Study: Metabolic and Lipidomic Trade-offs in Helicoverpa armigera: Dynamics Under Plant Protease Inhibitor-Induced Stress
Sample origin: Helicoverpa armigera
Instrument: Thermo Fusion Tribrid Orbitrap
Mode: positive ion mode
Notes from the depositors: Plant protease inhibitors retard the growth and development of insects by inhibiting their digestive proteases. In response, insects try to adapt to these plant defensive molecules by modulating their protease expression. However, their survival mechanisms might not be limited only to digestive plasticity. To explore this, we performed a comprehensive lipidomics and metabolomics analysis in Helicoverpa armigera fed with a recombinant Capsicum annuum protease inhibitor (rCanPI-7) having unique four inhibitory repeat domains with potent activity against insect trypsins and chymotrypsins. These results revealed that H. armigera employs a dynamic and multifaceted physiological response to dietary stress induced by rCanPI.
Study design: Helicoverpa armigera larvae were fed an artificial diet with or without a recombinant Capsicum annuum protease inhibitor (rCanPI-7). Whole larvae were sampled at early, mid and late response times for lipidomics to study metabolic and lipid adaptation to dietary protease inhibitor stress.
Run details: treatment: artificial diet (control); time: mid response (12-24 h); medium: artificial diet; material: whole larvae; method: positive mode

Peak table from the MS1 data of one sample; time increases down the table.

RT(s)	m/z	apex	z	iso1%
33	379.1185	4.6e5	-	-
33	485.3553	3.4e5	1	35
33	365.1029	2.5e5	-	-
33	384.7694	1.3e5	2	37
33	499.1390	1.2e5	-	-
33	824.9518	6.9e4	2	116
35	266.1579	9.5e5	1	11
35	370.1219	8.4e5	-	-
35	563.2181	4.1e5	1	27
35	254.1594	4.0e5	-	-
35	266.1215	3.5e5	-	-
35	282.1176	3.5e5	-	-
35	268.1021	3.0e5	-	-
35	267.1433	2.0e5	-	-
35	708.4248	1.8e5	-	-
35	323.1093	1.7e5	-	-
35	519.1886	1.6e5	-	-
35	264.1424	1.5e5	-	-
35	608.3816	1.4e5	-	-
35	325.1105	1.2e5	-	-
35	280.1371	1.2e5	-	-
35	315.1100	1.2e5	-	-
35	578.2098	1.0e5	-	-
35	498.3002	9.5e4	-	-
35	294.1429	9.5e4	-	-
35	522.1995	9.1e4	-	-
35	457.2375	8.2e4	-	-
35	751.3616	7.9e4	-	-
35	312.1280	7.2e4	-	-
35	286.1490	6.9e4	-	-
35	634.3520	6.6e4	-	-
35	260.0569	6.4e4	-	-
35	640.4354	6.4e4	-	-
35	262.1266	6.1e4	-	-
35	298.1740	5.5e4	-	-
35	302.1941	5.3e4	-	-
35	300.1421	5.0e4	-	-
35	324.1053	4.9e4	-	-
35	332.1305	4.8e4	-	-
35	428.2470	4.7e4	-	-
